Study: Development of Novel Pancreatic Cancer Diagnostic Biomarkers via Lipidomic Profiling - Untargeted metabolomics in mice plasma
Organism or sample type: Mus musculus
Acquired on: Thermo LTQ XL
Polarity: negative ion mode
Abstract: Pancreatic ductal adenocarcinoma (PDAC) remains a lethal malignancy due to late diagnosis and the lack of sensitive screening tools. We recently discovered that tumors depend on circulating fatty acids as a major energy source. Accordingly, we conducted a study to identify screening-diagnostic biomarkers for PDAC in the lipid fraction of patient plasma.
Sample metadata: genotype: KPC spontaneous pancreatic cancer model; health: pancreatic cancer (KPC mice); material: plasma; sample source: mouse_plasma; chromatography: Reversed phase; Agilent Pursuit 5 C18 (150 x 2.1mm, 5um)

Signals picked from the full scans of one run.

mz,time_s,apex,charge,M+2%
157.0,76,1.3e6,-,-
201.0,76,5.3e5,-,-
147.0,77,8.0e5,-,-
149.0,77,2.7e5,-,-
283.0,77,1.6e5,-,-
276.9,77,2.1e5,-,-
286.9,78,2.1e5,-,-
288.9,78,1.8e5,-,-
218.9,78,1.6e5,-,-
220.9,78,1.5e5,-,-
420.2,79,2.4e5,-,-
187.0,80,1.8e6,-,-
410.2,80,3.2e5,-,-
226.1,80,2.8e5,-,-
278.8,80,2.5e5,-,-
182.0,80,2.3e5,-,-
114.1,80,3.0e6,-,-
210.8,80,2.3e5,-,-
249.1,81,3.3e6,1,-
270.8,81,2.7e5,-,-
268.8,81,4.8e5,-,-
172.0,81,4.1e5,-,-
307.0,81,3.0e5,-,-
266.8,81,2.9e5,-,-
152.9,81,2.8e5,-,-
208.8,81,1.7e5,-,-
223.1,83,3.2e5,-,-
189.1,83,3.2e5,-,-
150.9,83,2.8e5,-,-
160.8,85,1.2e6,-,-
162.8,85,1.2e6,-,-
164.8,85,3.9e5,-,-
283.1,87,4.7e5,-,-
148.0,87,2.7e5,-,-
338.1,88,3.0e5,-,-
203.1,88,1.6e5,-,-
251.1,89,1.2e6,-,-
217.1,89,8.3e5,-,-
173.1,89,5.4e5,-,-
116.1,89,4.5e5,-,-
